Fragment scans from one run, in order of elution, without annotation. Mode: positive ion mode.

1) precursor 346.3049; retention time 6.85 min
TALL [above 50% of base peak] at m/z 89.0504.
MEDIUM [10-50%] at m/z 62.9222	67.0471	71.0779	95.0753	69.0624	81.0609	91.0443	83.0770	64.9204	109.0895	77.0304	79.0460	133.0732	97.0904	85.0921	73.0206	87.0349.

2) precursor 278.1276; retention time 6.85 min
TALL [above 50% of base peak] at m/z 89.0506.
MEDIUM [10-50%] at m/z 62.9222	71.0779	67.0472	69.0625	81.0615	95.0753	87.0349	79.0458	77.0308	91.0450	70.0580	85.0921	83.0764	64.9206	133.0725	109.0900	93.0600.

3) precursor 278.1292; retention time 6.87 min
TALL [above 50% of base peak] at m/z 89.0505.
MEDIUM [10-50%] at m/z 62.9223	67.0470	71.0782	95.0757	81.0614	69.0629	77.0303	85.0923	91.0447	64.9206	73.0211	83.0768	79.0458	109.0899	70.0583	133.0725	71.0418.

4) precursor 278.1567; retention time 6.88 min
TALL [above 50% of base peak] at m/z 89.0592.
MEDIUM [10-50%] at m/z 71.0850	69.0698	62.9284	81.0690	67.0539	95.0846	77.0379	91.0534	64.9269	83.0849	109.1007	70.0651	79.0535	73.0280	93.0693	133.0854	71.0488.

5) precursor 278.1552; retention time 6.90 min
TALL [above 50% of base peak] at m/z 89.0594.
MEDIUM [10-50%] at m/z 62.9285	71.0852	69.0692	67.0537	81.0695	95.0849	109.1001	64.9267	87.0435	91.0537	70.0648	133.0858	79.0538	83.0850	77.0381	93.0691	85.1006.

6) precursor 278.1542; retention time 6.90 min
TALL [above 50% of base peak] at m/z 89.0595.
MEDIUM [10-50%] at m/z 62.9286	71.0851	67.0541	69.0692	95.0851	81.0689	91.0536	109.1002	77.0383	79.0538	83.0853	70.0646	93.0693	85.1006	133.0874	73.0275	64.9266.

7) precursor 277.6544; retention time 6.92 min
TALL [above 50% of base peak] at m/z 89.0593	62.9284	71.0851.
MEDIUM [10-50%] at m/z 95.0850	69.0692	67.0538	81.0694	83.0849	91.0536	77.0383	64.9267	109.1004	60.0443	79.0534	87.0435	133.0863	70.0651	93.0692.

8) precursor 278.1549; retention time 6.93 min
TALL [above 50% of base peak] at m/z 89.0594	62.9285.
MEDIUM [10-50%] at m/z 71.0854	69.0695	67.0536	95.0849	81.0693	77.0384	133.0863	60.0443	83.0848	64.9266	109.1004	71.0482	87.0437	85.1005	70.0655	93.0687.

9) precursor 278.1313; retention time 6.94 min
TALL [above 50% of base peak] at m/z 89.0515	60.0390	62.9231.
MEDIUM [10-50%] at m/z 71.0793	67.0480	69.0637	81.0618	95.0765	83.0777	77.0314	87.0363	109.0914	91.0456	79.0471	70.0591	107.0753	73.0216	133.0747.

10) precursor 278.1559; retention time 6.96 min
TALL [above 50% of base peak] at m/z 89.0592	60.0439	62.9285.
MEDIUM [10-50%] at m/z 81.0698	71.0850	95.0850	69.0695	67.0539	70.0648	109.0997	91.0536	83.0854	133.0865	64.9266	77.0379	79.0534	71.0491	73.0278.

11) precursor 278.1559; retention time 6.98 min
TALL [above 50% of base peak] at m/z 89.0593	62.9285.
MEDIUM [10-50%] at m/z 71.0850	69.0696	67.0536	60.0449	81.0698	95.0848	77.0382	83.0850	91.0533	70.0648	73.0279	109.1003	71.0486	85.1008	64.9267	133.0860.

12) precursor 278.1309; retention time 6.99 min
TALL [above 50% of base peak] at m/z 89.0513	62.9230.
MEDIUM [10-50%] at m/z 71.0788	69.0635	81.0620	95.0764	67.0480	91.0455	77.0310	83.0779	79.0469	71.0427	109.0908	85.0930	87.0359	60.0395	133.0735	93.0608.

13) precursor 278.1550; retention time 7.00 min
TALL [above 50% of base peak] at m/z 89.0594	62.9285.
MEDIUM [10-50%] at m/z 67.0539	95.0847	71.0850	81.0693	69.0692	77.0385	79.0538	109.1005	60.0445	71.0488	83.0851	87.0435	70.0649	64.9270	133.0862	91.0539.

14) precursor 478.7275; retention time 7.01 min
TALL [above 50% of base peak] at m/z 89.0594	62.9285.
MEDIUM [10-50%] at m/z 81.0692	67.0537	69.0694	71.0850	95.0849	77.0383	71.0488	79.0540	109.1003	83.0852	91.0539	60.0442	64.9267	133.0866	197.0801	87.0437.

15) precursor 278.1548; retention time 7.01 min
TALL [above 50% of base peak] at m/z 89.0593	62.9286	71.0854.
MEDIUM [10-50%] at m/z 69.0696	81.0691	67.0539	95.0848	71.0488	70.0651	91.0537	79.0536	64.9269	83.0852	77.0377	109.1005	73.0282	60.0443	85.1005.

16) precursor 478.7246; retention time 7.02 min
TALL [above 50% of base peak] at m/z 89.0594	62.9285.
MEDIUM [10-50%] at m/z 67.0538	69.0696	95.0845	81.0695	71.0849	60.0443	83.0852	91.0537	87.0432	71.0485	93.0690	109.1004	64.9266	197.0803	79.0544	77.0384.

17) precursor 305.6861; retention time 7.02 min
TALL [above 50% of base peak] at m/z 89.0592	62.9285	67.0536.
MEDIUM [10-50%] at m/z 71.0850	81.0691	69.0699	95.0848	91.0537	71.0493	79.0538	83.0849	77.0384	109.1002	60.0451	133.0862	87.0432	64.9265	70.0650.

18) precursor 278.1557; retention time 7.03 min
TALL [above 50% of base peak] at m/z 89.0592	62.9284.
MEDIUM [10-50%] at m/z 67.0538	71.0852	81.0695	95.0849	69.0691	91.0539	83.0849	109.1001	71.0487	64.9271	85.1009	77.0383	79.0536	87.0431	197.0802	73.0283.

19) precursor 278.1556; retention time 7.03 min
TALL [above 50% of base peak] at m/z 89.0590	62.9287.
MEDIUM [10-50%] at m/z 71.0853	81.0691	67.0538	95.0849	69.0694	77.0379	79.0536	70.0648	133.0860	60.0445	91.0537	93.0690	83.0852	71.0491	109.1001	64.9265.

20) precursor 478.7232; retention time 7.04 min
TALL [above 50% of base peak] at m/z 89.0593.
MEDIUM [10-50%] at m/z 62.9285	71.0850	81.0693	69.0698	95.0848	67.0535	109.1000	79.0538	83.0851	77.0378	70.0648	71.0489	64.9266	60.0441	91.0537	133.0850	87.0434.

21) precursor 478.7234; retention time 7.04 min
TALL [above 50% of base peak] at m/z 89.0594.
MEDIUM [10-50%] at m/z 62.9287	71.0852	67.0537	81.0695	95.0852	69.0694	91.0538	133.0866	109.1004	77.0382	71.0486	64.9267	60.0444	60.0808	79.0539	83.0853	197.0803.

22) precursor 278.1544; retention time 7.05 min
TALL [above 50% of base peak] at m/z 89.0593	62.9284.
MEDIUM [10-50%] at m/z 71.0852	95.0852	69.0699	81.0695	67.0540	77.0379	83.0851	71.0485	64.9269	109.1003	87.0439	91.0538	70.0650	79.0534	60.0436	73.0275.

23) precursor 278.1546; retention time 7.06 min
TALL [above 50% of base peak] at m/z 89.0591.
MEDIUM [10-50%] at m/z 62.9286	67.0538	71.0852	69.0697	81.0695	95.0850	83.0851	71.0490	77.0381	64.9266	109.0999	93.0693	73.0280	133.0854	70.0649	91.0536	60.0441.

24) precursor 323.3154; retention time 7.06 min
TALL [above 50% of base peak] at m/z 89.0592	62.9288.
MEDIUM [10-50%] at m/z 71.0853	69.0692	67.0534	81.0691	95.0847	91.0535	71.0491	77.0382	70.0650	83.0848	79.0536	60.0439	197.0803	109.1005	64.9265	60.0802.

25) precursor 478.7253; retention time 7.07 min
TALL [above 50% of base peak] at m/z 89.0591	62.9283.
MEDIUM [10-50%] at m/z 81.0692	71.0854	69.0697	95.0850	67.0538	91.0536	71.0487	77.0380	79.0538	64.9271	70.0651	83.0851	109.1004	133.0879	87.0436	60.0442.

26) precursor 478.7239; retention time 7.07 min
TALL [above 50% of base peak] at m/z 89.0594	62.9284.
MEDIUM [10-50%] at m/z 67.0536	71.0851	69.0692	91.0539	95.0849	81.0695	71.0491	83.0849	109.1008	70.0647	133.0862	60.0441	93.0691	73.0280	79.0529	64.9268.

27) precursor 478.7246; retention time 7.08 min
TALL [above 50% of base peak] at m/z 89.0592	62.9286.
MEDIUM [10-50%] at m/z 71.0852	81.0695	69.0695	67.0540	91.0538	95.0845	77.0381	133.0868	71.0487	83.0847	79.0536	60.0443	109.1002	93.0688	60.0805	197.0802.

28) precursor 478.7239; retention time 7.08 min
TALL [above 50% of base peak] at m/z 89.0591	62.9284.
MEDIUM [10-50%] at m/z 91.0536	71.0851	67.0537	81.0691	77.0383	95.0848	71.0487	83.0848	69.0693	109.1006	64.9264	70.0644	60.0442	197.0799	87.0438	79.0538.

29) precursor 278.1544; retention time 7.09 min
TALL [above 50% of base peak] at m/z 89.0593	62.9285	91.0539.
MEDIUM [10-50%] at m/z 81.0694	71.0851	69.0698	67.0540	95.0850	109.1005	83.0845	87.0435	70.0656	71.0486	79.0541	64.9267	133.0852	60.0444	197.0815.

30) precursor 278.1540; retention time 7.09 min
TALL [above 50% of base peak] at m/z 89.0591	62.9285.
MEDIUM [10-50%] at m/z 91.0536	71.0852	69.0694	67.0538	95.0848	81.0692	83.0850	71.0489	60.0806	70.0652	109.1005	77.0380	64.9262	79.0537	85.1005	60.0442.

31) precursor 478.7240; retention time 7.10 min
TALL [above 50% of base peak] at m/z 89.0591	62.9286.
MEDIUM [10-50%] at m/z 71.0850	69.0695	91.0538	95.0848	81.0693	67.0534	109.0998	83.0850	70.0651	77.0379	64.9265	93.0687	87.0436	79.0538	60.0439	71.0490.

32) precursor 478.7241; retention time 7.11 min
TALL [above 50% of base peak] at m/z 89.0593	62.9287.
MEDIUM [10-50%] at m/z 71.0851	69.0694	81.0691	95.0848	67.0538	91.0538	109.1001	70.0655	87.0435	77.0382	83.0849	64.9264	73.0279	79.0535	121.1002	71.0488.

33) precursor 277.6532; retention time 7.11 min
TALL [above 50% of base peak] at m/z 89.0592	62.9286.
MEDIUM [10-50%] at m/z 91.0538	67.0539	71.0851	69.0697	95.0850	81.0694	64.9270	77.0381	83.0847	70.0647	109.1003	79.0534	133.0855	85.1004	60.0439	71.0484.

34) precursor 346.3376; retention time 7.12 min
TALL [above 50% of base peak] at m/z 89.0590	62.9286	69.0694	71.0850.
MEDIUM [10-50%] at m/z 67.0534	95.0847	81.0695	91.0536	77.0380	83.0848	87.0439	70.0647	64.9266	79.0537	109.1006	71.0489	60.0446	93.0690.

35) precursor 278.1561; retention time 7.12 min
TALL [above 50% of base peak] at m/z 89.0593	62.9286.
MEDIUM [10-50%] at m/z 71.0851	69.0692	81.0692	67.0535	95.0849	91.0537	83.0853	64.9262	79.0535	109.1003	70.0650	77.0387	97.0999	133.0860	73.0281	87.0433.

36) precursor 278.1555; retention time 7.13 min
TALL [above 50% of base peak] at m/z 89.0595	62.9286.
MEDIUM [10-50%] at m/z 67.0537	71.0853	95.0847	69.0693	81.0698	71.0490	83.0849	91.0533	77.0383	109.1000	70.0654	64.9266	79.0534	87.0439	133.0855	73.0282.

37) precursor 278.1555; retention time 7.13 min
TALL [above 50% of base peak] at m/z 89.0593	62.9285.
MEDIUM [10-50%] at m/z 67.0539	69.0693	81.0693	71.0847	95.0848	91.0538	109.1010	77.0380	71.0486	83.0847	79.0538	64.9267	87.0438	85.1007	73.0280	93.0690.

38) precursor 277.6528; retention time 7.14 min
TALL [above 50% of base peak] at m/z 89.0590	62.9284.
MEDIUM [10-50%] at m/z 81.0695	69.0696	71.0853	67.0537	95.0849	77.0380	109.1008	64.9264	87.0435	79.0537	73.0284	83.0851	70.0648	91.0538	107.0848	97.1003.

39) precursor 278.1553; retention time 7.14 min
TALL [above 50% of base peak] at m/z 89.0593	62.9285	81.0695.
MEDIUM [10-50%] at m/z 95.0848	67.0541	71.0854	69.0697	79.0536	77.0383	83.0848	91.0535	64.9264	70.0651	93.0691	87.0437	109.1008	133.0856	97.0998.

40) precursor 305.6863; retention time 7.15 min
TALL [above 50% of base peak] at m/z 89.0593	62.9286.
MEDIUM [10-50%] at m/z 71.0852	69.0696	67.0538	95.0851	81.0694	77.0383	83.0852	91.0541	64.9269	70.0656	73.0279	71.0490	93.0695	121.1003	109.1002	133.0847.

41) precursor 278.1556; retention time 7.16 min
TALL [above 50% of base peak] at m/z 89.0592	62.9287.
MEDIUM [10-50%] at m/z 71.0854	69.0693	67.0539	81.0693	95.0849	83.0852	77.0382	91.0539	70.0649	133.0862	79.0537	64.9265	87.0435	71.0485	109.0999	93.0695.

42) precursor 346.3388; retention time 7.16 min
TALL [above 50% of base peak] at m/z 89.0592	62.9286.
MEDIUM [10-50%] at m/z 71.0852	95.0851	67.0539	81.0698	69.0693	91.0537	79.0536	77.0383	83.0845	70.0653	109.1002	133.0853	87.0437	93.0689	73.0283	64.9270.

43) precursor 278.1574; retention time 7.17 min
TALL [above 50% of base peak] at m/z 89.0593	62.9285	67.0536.
MEDIUM [10-50%] at m/z 81.0694	71.0852	69.0697	95.0850	83.0851	91.0538	109.1006	64.9269	93.0694	133.0867	70.0653	79.0536	87.0440	71.0488	119.0844.

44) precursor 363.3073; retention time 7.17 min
TALL [above 50% of base peak] at m/z 89.0510.
MEDIUM [10-50%] at m/z 69.0628	81.0617	67.0475	62.9227	95.0761	71.0784	91.0450	83.0771	109.0901	77.0309	70.0589	87.0353	133.0726	79.0463	85.0926	71.0423	73.0212.

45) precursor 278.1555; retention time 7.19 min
TALL [above 50% of base peak] at m/z 89.0594	62.9285	71.0853.
MEDIUM [10-50%] at m/z 67.0536	95.0852	81.0694	69.0696	83.0851	77.0383	109.1003	70.0657	91.0537	71.0485	79.0536	87.0438	133.0858	119.0848	73.0638.

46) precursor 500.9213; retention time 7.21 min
TALL [above 50% of base peak] at m/z 89.0593	62.9285	95.0849	71.0853.
MEDIUM [10-50%] at m/z 67.0536	81.0693	69.0694	109.1008	83.0845	91.0536	119.0850	93.0689	79.0537	87.0439	71.0487	64.9270	70.0646	73.0273.

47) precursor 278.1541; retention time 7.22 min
TALL [above 50% of base peak] at m/z 89.0591	62.9286	81.0695.
MEDIUM [10-50%] at m/z 71.0850	67.0539	69.0694	119.0845	95.0850	91.0541	133.0862	64.9266	109.1009	77.0379	93.0688	73.0279	83.0847	70.0650	85.1003.

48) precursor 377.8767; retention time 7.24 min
TALL [above 50% of base peak] at m/z 89.0592	62.9285.
MEDIUM [10-50%] at m/z 102.0907	283.2621	71.0849	81.0694	95.0847	69.0695	119.0850	67.0536	77.0386	83.0853	91.0537	123.1159	87.0433	93.0689	70.0654	71.0493.

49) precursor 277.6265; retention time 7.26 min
TALL [above 50% of base peak] at m/z 89.0509	102.0811	62.9226	71.0783	81.0619	67.0473.
MEDIUM [10-50%] at m/z 119.0733	95.0758	69.0628	109.0898	79.0462	77.0307	83.0774	91.0449	70.0582	123.1042	64.9207	87.0350.

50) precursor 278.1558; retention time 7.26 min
TALL [above 50% of base peak] at m/z 89.0593	81.0695	102.0905	62.9284.
MEDIUM [10-50%] at m/z 119.0847	67.0535	69.0691	95.0847	71.0850	77.0379	64.9267	123.1164	85.1005	83.0849	93.0695	91.0536	84.0800	109.1003.

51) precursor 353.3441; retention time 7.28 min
TALL [above 50% of base peak] at m/z 89.0593	119.0845	62.9287	81.0695	71.0853	102.0908	283.2617.
MEDIUM [10-50%] at m/z 67.0536	95.0848	69.0694	83.0856	91.0538	71.0485	70.0650	133.0846	123.1158	85.1006	109.1006.

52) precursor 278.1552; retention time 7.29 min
TALL [above 50% of base peak] at m/z 89.0594	119.0846	81.0695	62.9287	71.0848	102.0907	67.0537.
MEDIUM [10-50%] at m/z 95.0850	69.0694	83.0851	133.0860	91.0539	109.1005	87.0437	73.0278	64.9269	79.0541	70.0646.

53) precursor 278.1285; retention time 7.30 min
TALL [above 50% of base peak] at m/z 89.0506	119.0729	62.9225	71.0781.
MEDIUM [10-50%] at m/z 81.0611	69.0630	95.0753	67.0468	91.0444	83.0765	109.0890	64.9203	73.0203	71.0415	70.0583	133.0725	87.0351	107.0733.

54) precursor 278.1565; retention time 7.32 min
TALL [above 50% of base peak] at m/z 89.0595	119.0844	62.9286.
MEDIUM [10-50%] at m/z 95.0854	69.0701	71.0852	81.0690	67.0541	91.0540	109.1006	83.0850	77.0384	87.0433	64.9267	73.0278	70.0650	71.0491	133.0848.

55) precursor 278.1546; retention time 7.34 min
TALL [above 50% of base peak] at m/z 119.0848	89.0592	62.9285.
MEDIUM [10-50%] at m/z 71.0852	81.0695	95.0846	67.0539	69.0693	109.1001	91.0535	77.0384	83.0851	64.9266	71.0487	73.0282	87.0441	79.0535	133.0851.

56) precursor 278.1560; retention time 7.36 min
TALL [above 50% of base peak] at m/z 119.0847	89.0594.
MEDIUM [10-50%] at m/z 62.9284	71.0851	67.0538	69.0692	95.0846	81.0692	83.0850	109.0998	91.0539	77.0380	73.0280	70.0650	85.1009	133.0878	64.9266	79.0540.

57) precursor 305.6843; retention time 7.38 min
TALL [above 50% of base peak] at m/z 119.0846	89.0591.
MEDIUM [10-50%] at m/z 62.9286	81.0694	71.0851	95.0848	67.0536	91.0537	69.0694	60.0807	109.1000	70.0648	77.0381	64.9263	83.0849	93.0694	85.1009	73.0279.

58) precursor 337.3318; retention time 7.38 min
TALL [above 50% of base peak] at m/z 119.0850	89.0592.
MEDIUM [10-50%] at m/z 62.9287	71.0851	95.0850	69.0690	67.0536	81.0695	77.0382	70.0648	83.0846	60.0802	64.9266	91.0539	109.1003	85.1002	93.0688	71.0489.

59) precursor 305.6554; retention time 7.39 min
TALL [above 50% of base peak] at m/z 119.0735	89.0505.
MEDIUM [10-50%] at m/z 62.9225	71.0784	69.0627	60.0747	95.0756	81.0614	67.0472	77.0311	91.0450	79.0463	85.0927	73.0210	70.0579	109.0890	71.0416	87.0349.

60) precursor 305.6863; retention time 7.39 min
TALL [above 50% of base peak] at m/z 119.0847	89.0594.
MEDIUM [10-50%] at m/z 62.9285	71.0850	67.0536	81.0692	69.0698	95.0848	60.0804	64.9267	83.0851	91.0536	77.0381	73.0284	70.0651	87.0435	109.1009	71.0490.

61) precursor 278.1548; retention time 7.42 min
TALL [above 50% of base peak] at m/z 119.0847	89.0591.
MEDIUM [10-50%] at m/z 62.9286	71.0851	81.0695	67.0534	95.0846	69.0694	83.0850	60.0803	64.9265	77.0381	91.0536	87.0431	73.0281	79.0540	85.1007	109.1000.

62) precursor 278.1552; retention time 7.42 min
TALL [above 50% of base peak] at m/z 119.0846	89.0592.
MEDIUM [10-50%] at m/z 62.9285	71.0852	67.0538	95.0848	69.0690	81.0694	60.0804	64.9263	73.0278	77.0385	87.0433	83.0850	109.1009	70.0649	91.0535	93.0689.

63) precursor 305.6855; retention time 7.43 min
TALL [above 50% of base peak] at m/z 119.0848	89.0593.
MEDIUM [10-50%] at m/z 62.9286	69.0693	81.0694	71.0853	67.0537	95.0852	77.0383	73.0278	83.0851	91.0537	60.0803	109.1002	64.9269	79.0535	85.1008	70.0647.

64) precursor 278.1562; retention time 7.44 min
TALL [above 50% of base peak] at m/z 119.0847	89.0593.
MEDIUM [10-50%] at m/z 62.9288	71.0851	95.0851	69.0693	81.0695	67.0537	64.9266	77.0380	109.0999	91.0539	83.0849	79.0537	85.1004	71.0494	133.0863	120.0876.

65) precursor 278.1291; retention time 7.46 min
TALL [above 50% of base peak] at m/z 119.0736	89.0512.
MEDIUM [10-50%] at m/z 62.9225	71.0787	67.0473	81.0617	95.0761	69.0630	91.0453	83.0771	87.0350	79.0463	64.9204	109.0899	120.0772	133.0737	71.0424	77.0308.

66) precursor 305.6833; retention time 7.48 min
TALL [above 50% of base peak] at m/z 119.0845	89.0592.
MEDIUM [10-50%] at m/z 62.9284	69.0697	71.0852	81.0693	67.0535	95.0848	91.0535	64.9271	77.0382	70.0649	85.1006	73.0279	93.0688	83.0850	87.0433	60.0805.

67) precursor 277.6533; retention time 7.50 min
TALL [above 50% of base peak] at m/z 119.0847.
MEDIUM [10-50%] at m/z 89.0592	62.9286	71.0849	67.0539	95.0849	81.0691	69.0699	64.9267	83.0849	91.0534	109.1010	77.0379	87.0434	70.0647	93.0693	79.0537	133.0865.

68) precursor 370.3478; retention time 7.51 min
TALL [above 50% of base peak] at m/z 119.0847	89.0592.
MEDIUM [10-50%] at m/z 62.9282	67.0536	69.0694	95.0847	71.0851	81.0694	91.0537	83.0847	64.9269	77.0382	73.0281	70.0649	109.1000	133.0856	79.0539	87.0438.

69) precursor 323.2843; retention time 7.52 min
TALL [above 50% of base peak] at m/z 119.0734	89.0507.
MEDIUM [10-50%] at m/z 62.9226	71.0781	95.0758	81.0616	69.0623	67.0473	73.0210	91.0450	109.0897	83.0771	77.0308	70.0585	64.9205	79.0460	107.0742	71.0419.

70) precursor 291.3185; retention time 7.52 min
TALL [above 50% of base peak] at m/z 119.0847	89.0592.
MEDIUM [10-50%] at m/z 62.9286	71.0849	81.0694	95.0852	69.0694	67.0535	70.0649	73.0281	83.0845	64.9268	77.0383	133.0862	91.0537	85.1007	93.0693	109.1010.

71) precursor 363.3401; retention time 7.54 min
TALL [above 50% of base peak] at m/z 119.0846	89.0593.
MEDIUM [10-50%] at m/z 62.9283	71.0854	95.0851	69.0695	81.0691	83.0850	67.0535	91.0536	133.0854	64.9270	79.0536	77.0380	70.0651	73.0281	85.1009	109.1009.

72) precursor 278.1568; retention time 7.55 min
TALL [above 50% of base peak] at m/z 119.0847	89.0592.
MEDIUM [10-50%] at m/z 62.9284	67.0535	71.0851	95.0850	81.0693	69.0690	91.0539	87.0436	77.0384	83.0852	109.1005	64.9268	73.0281	85.1007	70.0648	133.0845.

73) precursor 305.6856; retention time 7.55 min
TALL [above 50% of base peak] at m/z 119.0846	89.0592.
MEDIUM [10-50%] at m/z 62.9284	67.0538	71.0849	95.0849	81.0692	69.0695	70.0652	91.0538	77.0381	133.0867	87.0440	64.9266	109.1006	85.1009	83.0852	73.0280.

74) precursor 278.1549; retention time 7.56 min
TALL [above 50% of base peak] at m/z 119.0846	89.0590.
MEDIUM [10-50%] at m/z 62.9284	71.0852	95.0851	67.0539	81.0693	69.0695	70.0658	109.1002	79.0538	77.0383	64.9265	83.0847	91.0538	73.0280	120.0874	133.0848.

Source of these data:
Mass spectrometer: 6540 Q-TOF LC/MS
Preparation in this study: Purified toxin standards analysed by reverse-phase LC-MS/MS on an Agilent 6540 Q-TOF.
Study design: Each run is a single purified toxin, so there are no biological comparison groups.
Material: azaspiracid AZA-7
Run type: standard
Dataset: MetaboLights MTBLS599 - GNPS Marine toxins spectral database for dereplication purpose
